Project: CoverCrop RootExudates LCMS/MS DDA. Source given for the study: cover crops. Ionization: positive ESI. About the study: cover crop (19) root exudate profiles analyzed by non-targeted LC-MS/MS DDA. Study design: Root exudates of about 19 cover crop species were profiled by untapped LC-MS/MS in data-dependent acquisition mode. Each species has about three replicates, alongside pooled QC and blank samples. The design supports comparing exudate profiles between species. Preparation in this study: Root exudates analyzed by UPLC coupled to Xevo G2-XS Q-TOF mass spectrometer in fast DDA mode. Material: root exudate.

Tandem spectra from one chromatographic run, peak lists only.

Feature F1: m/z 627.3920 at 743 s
627.396|100
609.387|8
587.361|7
376.174|4
457.356|4
115.082|3
453.301|3
178.131|3
590.435|3
89.059|3

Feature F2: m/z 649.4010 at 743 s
649.407|100
281.182|14
308.098|12
445.262|9
483.006|8
609.294|8
112.893|8
268.094|7
495.324|7
505.338|7

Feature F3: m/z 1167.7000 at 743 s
1122.474|100
1130.321|95
1085.259|90
595.841|86

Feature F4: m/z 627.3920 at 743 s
627.401|100
241.084|5
591.219|5
541.282|4
564.417|3
410.258|3
89.062|3
97.103|3
367.080|3
552.403|3

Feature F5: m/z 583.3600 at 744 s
583.367|100
89.058|14
250.190|12
261.082|11
567.307|9
542.294|8
235.122|8
500.981|7
494.041|7
319.143|7

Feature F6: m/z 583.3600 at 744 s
371.229|100
475.176|94
456.258|91
537.103|85
264.280|82
542.318|82
133.085|76
409.163|73
447.142|73
357.220|61

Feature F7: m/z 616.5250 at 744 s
616.529|100
475.333|6
515.459|5
257.092|5
598.251|4
275.134|4
547.301|4
399.271|3
534.951|3
351.654|3

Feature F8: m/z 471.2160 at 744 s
385.273|100
430.374|95
197.142|83
315.188|73
453.380|70
454.415|67
142.932|65
214.056|60
315.164|60
430.245|60

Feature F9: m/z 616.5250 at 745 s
616.531|100
287.091|7
534.966|7
557.499|6
600.418|6
499.353|6
574.229|6
286.003|5
259.170|5
334.236|5

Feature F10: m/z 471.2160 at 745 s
471.223|100
306.204|57
242.177|44
431.352|37
144.077|34
431.252|34
230.929|27
430.338|25
181.957|23
305.117|22

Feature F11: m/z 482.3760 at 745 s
441.301|100
442.325|26
482.373|22
442.307|21
442.285|20
283.178|18
327.252|14
82.949|11
206.899|11
133.082|11

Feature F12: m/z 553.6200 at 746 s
493.458|100
345.130|71
512.351|36
355.175|35
409.238|32
293.165|27
299.195|26
525.310|26
511.323|25
298.162|23

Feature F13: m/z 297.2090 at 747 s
256.262|100
256.277|45
257.269|14
102.093|9
95.050|6
93.071|6
138.130|5
94.042|4
72.044|4

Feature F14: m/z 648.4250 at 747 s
648.416|100
288.188|97
416.258|58
185.047|55
487.147|47
466.275|44
591.040|44
295.223|42
236.130|39
587.521|39

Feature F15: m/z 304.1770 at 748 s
275.173|100
287.249|93
248.099|75
289.192|75
212.243|66
147.118|57
261.156|57
304.173|55
58.069|52
178.968|52

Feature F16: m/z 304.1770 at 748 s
261.154|100
277.093|62
246.235|58
163.140|50
173.045|50
247.131|48
123.082|46
243.110|42
235.130|38
244.121|38

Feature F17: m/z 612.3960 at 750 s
525.360|100
230.160|62
311.291|58
441.301|49
255.246|47
327.201|40
417.137|39
283.276|38
231.104|35
198.136|32

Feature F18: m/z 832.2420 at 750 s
355.072|100
281.058|40
221.086|32
356.077|20
281.046|20
355.090|16
503.090|16
815.504|15
249.011|14
770.616|14

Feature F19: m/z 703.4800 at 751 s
563.497|100
666.555|51
157.098|47
308.934|47
337.034|47
658.245|43
492.475|41
195.008|39
357.163|39
369.129|37

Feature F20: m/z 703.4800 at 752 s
703.470|100
319.241|12
159.133|12
525.855|11
447.308|10
630.406|8
670.072|8
393.225|8
542.379|8
434.915|8

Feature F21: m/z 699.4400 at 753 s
463.289|100
388.273|64
80.949|62
311.299|62
356.302|60
174.028|53
311.290|53
631.374|53
206.970|51
625.392|49

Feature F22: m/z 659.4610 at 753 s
659.468|100
227.129|9
263.150|8
491.264|7
208.133|7
255.037|5
576.376|5
343.222|5
529.371|5
551.537|5

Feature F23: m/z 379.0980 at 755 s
256.267|100
338.341|52
338.357|29
209.094|23
207.122|12
80.953|10
335.198|9
339.349|9
329.268|9
279.105|8

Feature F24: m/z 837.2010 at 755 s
837.190|100
429.100|12
787.411|12
819.545|10
297.930|9
720.436|9
821.456|9
583.117|9
734.002|7
281.054|6

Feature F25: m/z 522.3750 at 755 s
311.295|100
264.968|92
311.310|72
273.097|67
97.106|64
193.080|64
434.312|64
462.213|64
331.152|62
224.153|56

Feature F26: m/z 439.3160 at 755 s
399.270|100
134.086|75
423.994|58
157.082|48
177.123|48
325.896|42
162.994|40
371.158|37
398.318|37
132.987|35

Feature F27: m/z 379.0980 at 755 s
256.265|100
338.342|41
257.266|11
339.343|9
235.137|7
145.112|6
198.144|6
257.280|5

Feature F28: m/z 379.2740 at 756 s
256.265|100
338.340|78
339.354|20
257.279|13
257.263|8
339.338|6
329.326|5

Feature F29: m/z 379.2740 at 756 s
256.264|100
338.345|63
339.349|21
257.266|8
291.199|4

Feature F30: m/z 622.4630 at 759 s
240.143|100
605.391|69
140.072|50
337.162|48
541.927|48
604.470|46
303.178|42
367.216|42
226.179|40
250.903|40

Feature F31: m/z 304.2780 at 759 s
68.064|100
136.121|79
82.077|78
122.107|71
93.071|70
121.109|62
91.052|61
107.096|61
106.083|60
212.249|59

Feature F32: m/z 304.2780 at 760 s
79.057|100
109.103|65
135.118|42
122.109|42
121.100|41
108.088|39
150.143|39
208.116|35
93.079|34
81.071|32

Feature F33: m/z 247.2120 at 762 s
124.088|100
148.089|16
93.068|11
109.111|10
121.097|9
148.080|7
134.061|6
93.076|5

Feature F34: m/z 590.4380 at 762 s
405.306|100
392.250|98
590.432|92
438.238|90
222.189|79
279.202|75
377.236|60
549.360|58
195.004|56
441.822|54

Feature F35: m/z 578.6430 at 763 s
507.291|100
474.928|86
123.123|77
449.257|77
178.901|60
378.080|60
533.392|60
301.083|58
282.278|56
519.414|56

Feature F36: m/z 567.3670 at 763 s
423.275|100
201.150|30
424.285|29
402.298|15
153.058|15
334.147|12
324.202|11
99.126|10
279.166|10
530.293|10

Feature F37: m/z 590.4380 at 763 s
327.264|100
230.082|48
409.206|48
327.011|46
391.274|46
547.135|46
173.096|44
415.133|40
234.163|38
527.406|38

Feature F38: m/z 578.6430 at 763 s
249.157|100
497.164|90
519.401|81
226.225|69
301.070|64
537.027|59
317.120|57
313.325|52
447.274|52
521.313|52

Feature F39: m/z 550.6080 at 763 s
496.302|100
317.027|76
446.363|74
285.164|73
262.142|61
336.334|61
510.342|51
268.188|49
329.173|49
335.213|49

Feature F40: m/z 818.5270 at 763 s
818.527|100
751.555|7
607.477|6
576.894|5
440.701|2
254.994|2
357.063|2
741.652|2
497.180|2
607.645|2

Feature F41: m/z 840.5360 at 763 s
840.541|100
737.513|8
657.417|6
788.422|6
836.873|6
561.099|5
742.627|5
836.941|5
835.171|5
563.673|5

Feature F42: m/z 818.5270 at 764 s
818.530|100
671.430|6
814.559|5
184.087|3
777.944|3
323.075|2
804.485|2
406.387|2
558.634|2
417.027|1

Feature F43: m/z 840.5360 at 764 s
794.655|100
797.502|72
257.870|61
582.808|54
761.052|54
579.802|43
721.212|43
706.409|41
303.177|39
427.923|39

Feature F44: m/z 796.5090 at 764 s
796.513|100
643.028|3
333.125|2
413.985|2
233.182|2
450.000|2
676.067|1
502.764|1
752.089|1
439.928|1

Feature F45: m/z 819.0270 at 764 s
819.030|100
690.744|5
701.908|5
796.728|4
428.227|3
685.471|3
449.082|2
652.424|2
434.874|2
295.908|2

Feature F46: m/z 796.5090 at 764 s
796.513|100
240.129|2
301.151|1
504.574|1
511.755|1
264.985|1
519.386|1
551.757|1
498.423|1
714.941|1

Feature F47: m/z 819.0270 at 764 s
819.033|100
652.389|3
803.926|3
814.527|3
517.674|2
596.408|2
234.067|2
434.371|2
661.444|2
374.309|2

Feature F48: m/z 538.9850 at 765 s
498.280|100
499.379|83
131.094|60
263.173|60
498.842|58
177.163|55
133.084|43
268.082|42
87.049|40
177.114|38

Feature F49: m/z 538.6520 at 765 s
369.292|100
497.278|94
277.116|88
250.889|65
283.282|54
477.368|52
239.893|48
518.409|48
407.145|46
294.191|44

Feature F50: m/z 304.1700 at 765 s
287.267|100
229.139|57
275.159|57
122.108|52
219.108|52
236.147|42
259.241|36
277.181|36
287.253|34
260.155|33

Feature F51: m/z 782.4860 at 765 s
782.483|100
393.301|20
133.094|17
583.343|9
753.010|9
525.402|6
533.217|6
339.165|5
753.517|5
413.282|5

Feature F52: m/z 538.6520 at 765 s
283.280|100
258.943|54
498.299|44
442.230|29
439.285|27
498.265|27
120.047|26
170.115|25
471.251|24

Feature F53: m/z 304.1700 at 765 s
178.160|100
289.179|87
246.226|81
261.146|79
246.215|73
159.003|65
173.027|60
247.139|58
206.105|52
189.167|50

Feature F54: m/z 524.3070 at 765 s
283.178|100
483.394|85
166.122|67
244.129|62
99.117|54
484.316|48
487.325|48
231.098|46
133.087|42
328.974|42

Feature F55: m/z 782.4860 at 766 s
782.484|100
393.298|22
413.267|7
421.200|5
724.788|5
755.563|5
413.280|4
453.350|4
608.801|4
752.489|4

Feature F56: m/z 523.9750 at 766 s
246.185|100
278.817|91
403.182|91
439.808|82
162.035|79
217.092|79
212.157|73
497.189|67
422.984|64
283.182|61

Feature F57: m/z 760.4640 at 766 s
184.072|100
223.069|54
730.473|54
252.166|41
613.901|36
184.059|35
707.803|30
184.084|29
212.158|29
730.986|28

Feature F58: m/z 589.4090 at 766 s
321.015|100
303.101|94
549.229|94
352.228|53
227.177|50
348.206|50
475.389|50
415.674|39
548.338|39
337.134|37

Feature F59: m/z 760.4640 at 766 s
184.073|100
730.969|34
731.464|31
207.134|28
407.289|26
478.307|22
446.987|20
692.100|20
483.230|20
107.085|19

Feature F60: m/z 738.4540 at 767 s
738.465|100
712.988|9
455.131|4
466.466|3
156.147|3
115.079|3
724.661|2
390.881|2
579.260|2
164.014|2

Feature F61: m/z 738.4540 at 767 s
738.460|100
92.943|4
708.443|4
708.972|4
540.438|3
714.530|3
124.081|3
575.522|2
249.177|2
367.175|2

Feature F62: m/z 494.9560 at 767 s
283.183|100
133.086|86
460.396|71
342.177|64
396.179|64
225.118|52
161.129|50
333.145|48
413.279|43

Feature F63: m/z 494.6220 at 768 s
415.092|100
321.245|91
285.184|72
165.071|63
450.235|61
253.164|50
215.052|48
133.079|46
385.230|46
133.086|43

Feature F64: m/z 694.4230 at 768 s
221.150|100
620.423|48
614.399|47
427.368|41
222.153|33
534.455|29
117.092|28
408.284|27
357.122|25
461.204|25

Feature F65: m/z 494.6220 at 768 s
89.058|100
364.846|97
198.867|91
97.104|88
215.060|88
355.166|88
244.258|82
454.366|79
291.150|76
283.201|73

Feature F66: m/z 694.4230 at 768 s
386.095|100
536.399|72
570.379|62
505.336|60
161.124|55
684.287|50
177.114|47
664.941|43
155.092|42
199.128|40

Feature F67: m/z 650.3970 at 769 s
650.404|100
284.258|6
133.085|5
155.181|5
117.091|4
589.432|3
177.120|3
224.027|3
493.436|3
294.930|3

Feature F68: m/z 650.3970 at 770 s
93.033|100
251.185|100
133.088|95
319.134|90
620.902|88
591.386|81
391.303|62
268.267|60
501.425|60
618.855|57

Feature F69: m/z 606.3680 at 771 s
355.175|100
285.116|83
396.111|81
179.128|60
257.196|57
255.212|55
264.154|55
218.123|48
318.893|45
437.226|45

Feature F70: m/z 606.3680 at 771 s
553.409|100
576.384|85
246.091|73
438.257|71
337.057|69
533.401|62
157.086|54
321.137|54
390.272|48
490.148|48

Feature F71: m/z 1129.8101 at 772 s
1129.822|100
620.415|11
834.016|9
713.448|7
1112.854|6
737.544|5
777.623|5
1066.164|5
860.176|5
1122.073|5

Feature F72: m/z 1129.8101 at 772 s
620.917|100
932.717|66
858.763|47
736.010|42
715.910|35
807.904|35
742.409|31
1121.041|31
711.360|30
693.938|29

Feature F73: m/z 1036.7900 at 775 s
113.073|100
932.689|95
1019.773|89
1008.570|79
1019.737|71
177.120|66
341.344|63
1020.732|61
573.113|58
825.527|53

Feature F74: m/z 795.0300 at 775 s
795.032|100
755.499|5
569.953|5
691.765|5
151.152|5
526.301|5
510.336|5
759.656|5
772.010|5
776.794|5

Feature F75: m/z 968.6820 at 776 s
968.679|100
532.367|75
838.436|23
423.013|22
932.133|22
744.949|21
139.040|20
630.403|17
901.572|17
637.338|15

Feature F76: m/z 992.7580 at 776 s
992.758|100
949.822|29
975.749|27
89.064|26
618.374|26
517.463|24
952.964|22
703.365|22
133.093|20
837.891|17

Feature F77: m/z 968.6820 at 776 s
968.676|100
927.087|33
750.679|31
367.257|21
678.465|18
786.242|16
792.915|16
886.986|16

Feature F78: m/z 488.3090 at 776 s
249.192|100
275.196|82
102.073|48
379.711|46
273.099|42
177.113|40
215.040|40
245.864|40
403.700|40
448.399|40

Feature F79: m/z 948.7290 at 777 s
948.729|100
932.703|17
768.902|10
89.060|8
931.729|6
386.378|5
249.176|5
265.175|4
177.125|4
265.164|4

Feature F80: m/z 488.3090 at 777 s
252.050|100
148.110|86
73.030|83
133.089|79
190.939|79
265.175|79
90.065|76
201.167|72
287.119|69
333.233|69

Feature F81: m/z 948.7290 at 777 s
948.726|100
931.715|20
133.089|20
341.340|12
134.097|8
603.544|6
117.092|5
624.382|5
319.129|4
699.538|4

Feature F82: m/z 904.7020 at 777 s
904.694|100
569.289|10
887.681|8
887.651|8
133.091|7
321.232|7
573.897|7
888.653|7
635.391|6
297.316|5

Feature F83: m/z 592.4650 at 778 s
405.242|100
592.463|99
467.369|51
337.259|37
382.265|27
185.152|26
389.067|23
188.153|22
557.228|22
304.247|20

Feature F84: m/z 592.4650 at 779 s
407.127|100
173.011|97
258.913|81
291.027|81
335.226|81
387.294|81
534.385|81
294.172|78
551.398|72
307.101|69

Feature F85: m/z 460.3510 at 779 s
135.048|100
332.157|58
419.228|44
147.024|42
201.024|42
219.065|42
201.122|40
296.193|40
112.004|38
131.085|38

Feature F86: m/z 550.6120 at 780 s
550.613|100
296.264|38
297.266|30
295.060|22
276.938|21
398.337|19
510.387|19
210.125|18
266.178|18
326.281|18

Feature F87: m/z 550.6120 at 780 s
477.353|100
212.191|92
326.341|92
379.154|92
420.264|92
469.000|88
383.177|85
516.433|85
278.241|77
180.144|73

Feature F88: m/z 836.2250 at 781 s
357.074|100
626.937|91
763.465|56
359.057|47
358.073|36
433.086|33
356.080|29
777.542|29
355.075|28
580.137|27

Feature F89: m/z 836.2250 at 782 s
359.077|100
358.083|84
677.638|68
751.519|46
358.072|45
431.088|41
357.075|39
359.061|39
259.173|38
384.884|38

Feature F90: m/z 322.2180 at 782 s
205.094|100
252.099|68
163.121|63
322.218|63
137.063|49
282.053|47
281.053|44
83.087|42
91.057|36
305.090|36

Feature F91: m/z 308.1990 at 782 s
119.090|100
98.990|87
239.098|87
293.131|70
86.062|57
98.982|51
163.070|49
198.134|47
245.080|47
267.994|47

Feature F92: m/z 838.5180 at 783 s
809.556|100
372.125|61
554.315|46
591.198|46
299.249|43
716.355|36
803.452|36
609.339|34
620.420|34
838.510|34

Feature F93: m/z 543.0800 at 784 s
172.115|100
97.106|72
367.072|67
316.239|59
462.993|59
284.237|56
109.101|51
459.238|51
455.231|49
229.112|46

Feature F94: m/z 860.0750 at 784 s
853.085|100
459.295|82
705.497|79
415.041|75
451.215|75
818.922|75
257.108|68
347.169|68
441.307|64

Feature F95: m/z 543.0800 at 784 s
344.227|100
494.344|89
457.327|69
503.373|69
247.124|67
301.168|67
379.413|58
441.909|50

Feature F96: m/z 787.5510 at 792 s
787.552|100
551.260|6
280.198|5
590.428|5
702.134|5
531.344|5
705.526|5
373.284|4
425.279|4
532.853|4

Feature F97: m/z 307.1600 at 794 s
267.006|100
250.986|36
250.969|27
98.987|15
268.008|14
196.119|8
292.167|8
224.946|7
225.131|7
106.065|6

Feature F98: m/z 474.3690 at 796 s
382.303|100
389.215|73
447.275|53
447.419|47
219.096|44
194.082|42
186.095|40
299.137|40
456.015|40
465.381|40

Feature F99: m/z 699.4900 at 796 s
699.487|100
271.122|13
385.181|13
277.084|12
536.555|11
277.222|10
527.764|10
383.218|9
443.218|9
664.548|9

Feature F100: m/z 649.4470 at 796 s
649.444|100
587.433|13
227.215|9
269.146|9
195.121|8
581.414|8
249.148|7
519.275|6
207.059|6
311.284|6

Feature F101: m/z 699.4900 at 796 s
699.494|100
385.332|25
257.201|17
371.727|15
474.344|11
571.331|11
351.229|10
461.264|10
467.303|10
545.294|8

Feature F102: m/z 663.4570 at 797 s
551.311|100
537.326|84
495.284|71
496.272|56
607.418|49
208.108|44
297.186|44
323.044|44
496.331|44
348.322|42

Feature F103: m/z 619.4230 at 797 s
601.368|100
301.217|62
338.093|56
249.146|51
134.089|49
494.320|49
495.347|46
536.972|46

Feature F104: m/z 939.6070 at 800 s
939.602|100
575.345|22
580.118|7
337.302|6
601.406|6
595.891|6

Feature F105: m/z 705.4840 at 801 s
705.479|100
407.200|22
473.828|21
486.377|19
623.872|15
586.388|15
647.430|14
552.322|12
159.116|11
175.140|11

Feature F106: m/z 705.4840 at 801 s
678.487|100
687.317|88
649.344|76
343.131|74
404.255|74
166.057|71
561.376|71
414.100|68
533.391|65
634.560|65

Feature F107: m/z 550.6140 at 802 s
550.621|100
533.007|41
173.151|35
444.272|27
335.209|22
109.103|20
374.825|19
495.269|19
318.168|18
349.199|18

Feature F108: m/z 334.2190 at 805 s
263.160|100
262.118|86
207.093|76
318.231|55
232.124|49
262.166|45
278.185|43
306.224|43
317.277|43
123.065|41

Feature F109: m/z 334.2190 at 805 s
317.212|100
248.152|60
151.140|52
173.023|50
207.100|45
77.037|38
221.127|33
217.977|32
235.132|30
293.147|30

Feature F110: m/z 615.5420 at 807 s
327.256|100
255.193|85
546.753|44
445.249|39
467.422|37
231.123|33
177.120|29
328.201|26
133.091|24
249.219|24

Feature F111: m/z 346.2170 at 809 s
109.067|100
121.108|70
163.146|65
304.035|62
289.196|57
129.070|54
205.088|51
287.017|51
305.250|51
311.126|51

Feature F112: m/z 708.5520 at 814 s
227.200|100
228.202|21
608.390|6
228.189|4

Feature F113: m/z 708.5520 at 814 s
227.202|100
708.555|16
664.450|14
435.435|7
505.890|7
551.355|7
284.274|6
249.182|6
663.454|6
607.392|5

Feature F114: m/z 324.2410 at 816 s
283.085|100
219.147|52
255.126|52
195.084|50
233.119|39
283.073|38
283.057|32
266.996|31
283.222|31
121.096|29

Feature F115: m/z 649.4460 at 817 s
649.455|100
349.386|21
393.238|11
118.125|7
491.241|7
463.224|6
151.148|6
449.280|5

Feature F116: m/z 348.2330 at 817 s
193.088|100
221.078|96
81.069|78
134.990|78
221.125|78

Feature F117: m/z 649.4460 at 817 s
609.085|100
215.154|63
401.293|50
639.355|40
312.230|31
591.384|30
632.496|30
174.126|29
369.367|29
125.129|27

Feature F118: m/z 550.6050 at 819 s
137.143|100
252.272|77
313.107|67
204.186|56
421.298|54
284.189|49
327.133|49
495.246|46
